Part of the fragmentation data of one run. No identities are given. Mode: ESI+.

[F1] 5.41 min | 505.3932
strong (>30%): 59.0632 505.3997
medium (5-30%): 445.3780 470.3759 487.4521
weak (<5%): 74.1006 114.0931 165.0892 422.2314 503.8511

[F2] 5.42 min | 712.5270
strong (>30%): 712.5172
medium (5-30%): 184.0728 664.4662 701.5529
weak (<5%): 59.0645 266.1682 517.4033 518.4285 540.4713 541.4778 571.4767 630.4419 642.4178 653.4562 665.4598 665.4838 671.3106 699.5302 700.4835 700.5020 701.4771 701.5063 702.5551

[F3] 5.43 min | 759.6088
strong (>30%): 184.0721 701.5561
medium (5-30%): 185.0759 640.4627 699.5341
weak (<5%): 125.0018 165.0909 313.1686 392.2791 430.3767 540.4734 664.4615 683.5555 700.4805 701.4684 723.5495

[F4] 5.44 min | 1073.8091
strong (>30%): 723.5358 1073.8134
medium (5-30%): 469.3565 664.4722 724.5283
weak (<5%): 469.3838 540.4479 627.3400 627.4011 665.4806 724.5540 1013.5700 1055.8199

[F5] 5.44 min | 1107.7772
strong (>30%): 661.4196 661.5342 723.5368 724.5344 1107.7704
medium (5-30%): 429.3756 469.3576 616.1689 617.1713 660.2569 660.5175 661.3943 661.5055 661.5716 664.4470 664.4615 698.5226 700.5179 709.0328 776.5659 790.4323 853.4984 1047.6266 1059.7723
weak (<5%): 469.3388 660.5388 661.2764 661.4536 666.4641 702.5703 725.5307 823.5211 1087.3572

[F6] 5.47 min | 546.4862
strong (>30%): 100.1134 546.4869
weak (<5%): 55.0583 83.0855 429.3673 487.2823 505.4341 511.4465

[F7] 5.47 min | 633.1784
strong (>30%): 571.1769 616.1736 633.1763
medium (5-30%): 498.1463 555.1462 556.1611 557.1725 571.2001 615.1622 618.1421
weak (<5%): 497.1318 497.1602 511.1626 513.1273 560.1174 560.1641 573.1545 615.1889 616.3283 616.3441

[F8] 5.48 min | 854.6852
strong (>30%): 391.2822 429.3703
medium (5-30%): 149.0225 167.0344 184.0731 261.1468 279.1647 447.3420 469.3487 469.3838 470.3664 577.5015 700.5367 723.5355
weak (<5%): 408.2854 408.3111 447.3745 550.3645 631.4166 671.4286 723.5549 767.4401 819.5422

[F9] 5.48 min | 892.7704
strong (>30%): 165.0908 429.3717 615.5208
medium (5-30%): 446.3986 613.5126 614.5192 875.5510 892.7640
weak (<5%): 179.1059 205.1195 251.2723 327.2897 328.2880 445.3945 805.5754 875.5933

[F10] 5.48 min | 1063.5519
strong (>30%): 616.1721 617.1820 1063.5482
medium (5-30%): 618.1745 723.5326
weak (<5%): 544.1456 544.1818 557.1617 701.5417 724.5165 1045.5442 1046.5781

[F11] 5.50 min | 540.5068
strong (>30%): 59.0648 491.4525 499.3840 523.4229
medium (5-30%): 88.1143 89.0590 327.2001 453.3830 473.4038 505.4549 523.4691
weak (<5%): 491.4259

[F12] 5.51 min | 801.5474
strong (>30%): 219.1734 801.5469
medium (5-30%): 784.5231
weak (<5%): 203.1423 728.4604

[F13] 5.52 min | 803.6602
strong (>30%): 219.1740 220.1774 786.5276
medium (5-30%): 221.1803 803.6602
weak (<5%): 184.0729 203.1420 204.1456 413.2671 730.4646

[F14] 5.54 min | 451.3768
strong (>30%): 409.3318 451.3763
medium (5-30%): 151.0741 165.0907 177.0924 179.1051 219.1423 229.1536 265.1699 321.2453 355.2946 373.3140 391.3147 433.4004
weak (<5%): 59.0648 85.1041 88.1186 109.1036 149.0186 159.1147 163.0737 169.0843 181.0842 187.1425 191.1002 207.1318 215.1397 223.1360 233.1513 251.1553 261.1861 279.1959 293.2132 303.2396 307.2173 373.2972

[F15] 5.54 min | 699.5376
strong (>30%): 640.4630 699.5385
medium (5-30%): 516.4731
weak (<5%): 146.9821 184.0803 262.2519 494.4837 519.4928 639.1629 639.4641 682.4206 682.4741

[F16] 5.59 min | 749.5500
strong (>30%): 749.5518
medium (5-30%): 566.4896 616.1746 690.4803
weak (<5%): 184.0714 185.0805 339.2903 526.5066 652.4692 691.5646 711.5316 719.5223 747.1531

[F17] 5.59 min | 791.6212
strong (>30%): 602.5237 704.5200
medium (5-30%): 184.0713 606.5429 690.5607 791.6277
weak (<5%): 219.1745 689.5378 690.5878 704.4525 774.5276

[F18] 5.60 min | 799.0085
strong (>30%): 184.0733 615.4930
medium (5-30%): 185.0808 327.2927 391.2974 613.4780 614.4982 616.5001 739.4515 740.4728 741.4410
weak (<5%): 392.2789

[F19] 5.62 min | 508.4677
strong (>30%): 262.2519 490.4609
medium (5-30%): 250.2528 280.2636 472.4562 508.4733
weak (<5%): 82.0672 118.1247 228.2274 234.2181 236.2299 425.2099 460.4368 473.4239 491.4359

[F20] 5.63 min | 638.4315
strong (>30%): 621.3079 638.4327
medium (5-30%): 88.1134 509.1808 565.2411
weak (<5%): 215.1448 223.0523 241.1933 271.2034 279.1116 335.1765 431.1899 438.2873 453.1211 523.4724

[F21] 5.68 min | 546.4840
strong (>30%): 100.1131 546.4871
weak (<5%): 55.0578 83.0873 88.1099 165.0947 429.3725 447.3767 466.4068 468.3780 486.3417 487.2775 511.3327 511.3952 511.4415 528.4694 529.3743 529.4530

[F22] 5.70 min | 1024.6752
strong (>30%): 520.5059 1006.6640 1024.6720
medium (5-30%): 264.2679 502.4997 538.5184 844.6070 862.6198
weak (<5%): 282.2792 490.5066 504.5156 616.1747 634.1738 682.5382 682.5626 693.4448 700.5601 730.5291 752.5129 753.5190 777.5251 778.5233 802.5240 962.4932 962.5200 964.4375 964.5085 964.5891

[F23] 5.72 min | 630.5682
strong (>30%): 475.4860 493.4946 521.4921 613.5377
medium (5-30%): 457.4811 531.4055 577.5120 595.5301
weak (<5%): 139.1147 167.1408 171.1373 185.1524 191.1779 195.1715 209.1829 223.2069 225.2506 227.1990 237.2226 255.2291 265.2512 269.2460 279.2689 283.2640 297.2853 311.2907 321.3212 325.3011 345.1974 353.3339 363.3563 367.3524 395.3898 405.3986 419.4301 423.4242

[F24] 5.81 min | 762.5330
strong (>30%): 184.0726 577.5150 621.4852
medium (5-30%): 704.5192 704.5739
weak (<5%): 265.2568 313.2738 430.3733 615.1725 616.1839 617.1759 617.1955 704.6110 745.4955

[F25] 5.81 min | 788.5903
strong (>30%): 603.5356 730.5344 788.5954
medium (5-30%): 184.0733
weak (<5%): 265.2578 647.4946

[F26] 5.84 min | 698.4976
strong (>30%): 413.3256 547.3979 681.4670 698.4951
medium (5-30%): 119.0859 267.2689 521.1383 529.3832 594.1682 638.1501
weak (<5%): 97.1057 129.0556 135.0825 249.2536 263.1280 395.3141 515.4600 518.4942 519.3627 543.3672 545.3862 561.3735 639.4618 656.1667 681.5257

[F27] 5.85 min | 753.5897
strong (>30%): 184.0723 753.5834
medium (5-30%): 570.4532 694.4483
weak (<5%): 146.9809 548.4703 569.4472 693.4472 703.5792 704.5882 725.5248 726.5502 726.5806

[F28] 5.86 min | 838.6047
strong (>30%): 653.5406 780.5502
medium (5-30%): 184.0725 651.5321 652.5365
weak (<5%): 778.5058 830.5682

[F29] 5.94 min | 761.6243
strong (>30%): 703.5719
medium (5-30%): 184.0727 761.6134
weak (<5%): 685.5637

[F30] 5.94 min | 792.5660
strong (>30%): 184.0724 603.5331
medium (5-30%): 775.5465
weak (<5%): 339.2906 370.3549 705.5810

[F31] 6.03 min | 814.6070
strong (>30%): 629.5398 756.5509
medium (5-30%): 184.0730 673.5190
weak (<5%): 341.3079 342.3094 627.5300 628.5381 631.4594 755.4615 806.5629

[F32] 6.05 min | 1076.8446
strong (>30%): 725.5535 1076.8345
medium (5-30%): 542.4899 666.4802 726.5576
weak (<5%): 197.0842 373.1119 667.4591 782.5464 782.5804 804.5549 805.5734 806.5691 865.7062 1058.7986

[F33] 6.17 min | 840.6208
strong (>30%): 782.5671 840.6145
medium (5-30%): 184.0730 655.5594
weak (<5%): 654.5505

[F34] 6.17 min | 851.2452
strong (>30%): 184.0741 666.5555 806.5673 807.5611 851.2337
medium (5-30%): 355.0724 356.0735 445.1130 445.1296 446.1165 446.1341 578.1280 668.5904 764.5386 782.5541 793.5570 807.5918 816.2189
weak (<5%): 356.0904 372.0925 429.0889 579.5457 652.5406 706.5493 733.5673 764.4592 792.6070 799.0353

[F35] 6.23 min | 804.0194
strong (>30%): 184.0733 782.5669 783.5704 784.5692
medium (5-30%): 185.0736 581.5426 621.4914 745.4764 782.5406 784.6077
weak (<5%): 86.0931 125.0048 186.0820

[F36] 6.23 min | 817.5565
strong (>30%): 806.5659
medium (5-30%): 184.0730 645.4832 769.4692 807.5676 808.5746 809.5739
weak (<5%): 185.0764 550.3246 623.5001 646.4902 770.4813 810.5825

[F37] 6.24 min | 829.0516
strong (>30%): 645.4832 646.4908 769.4699 770.4780
medium (5-30%): 146.9808 184.0728 623.5005 624.5093 807.5630 829.0453
weak (<5%): 806.5641 806.5850 808.5752

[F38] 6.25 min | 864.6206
strong (>30%): 806.5671
medium (5-30%): 184.0730 864.6194

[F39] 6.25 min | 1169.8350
strong (>30%): 705.5882 727.5699 806.5664 828.5392 1169.8414
medium (5-30%): 184.0737 623.5000 703.5696 704.5866 705.5582 717.5923 718.5811 725.5253 725.5481 726.5458 726.5756 728.5223 764.5273 765.5552 807.5754 808.5731 828.5795 829.5517
weak (<5%): 185.0735 624.4865 645.5091 727.5356 728.5775 739.6043 769.4830 804.5467 806.5135 807.6323 829.5776

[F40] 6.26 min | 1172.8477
strong (>30%): 732.5510 806.5679 807.5728
medium (5-30%): 184.0726 733.5551 1172.8307
weak (<5%): 734.5507 782.5566 782.5814 783.5731 808.5605 828.5535

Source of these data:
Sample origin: Homo sapiens
Method: positive mode
Material: postmortem serum
Clinical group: Sudden Infant Death Syndrome
Dataset: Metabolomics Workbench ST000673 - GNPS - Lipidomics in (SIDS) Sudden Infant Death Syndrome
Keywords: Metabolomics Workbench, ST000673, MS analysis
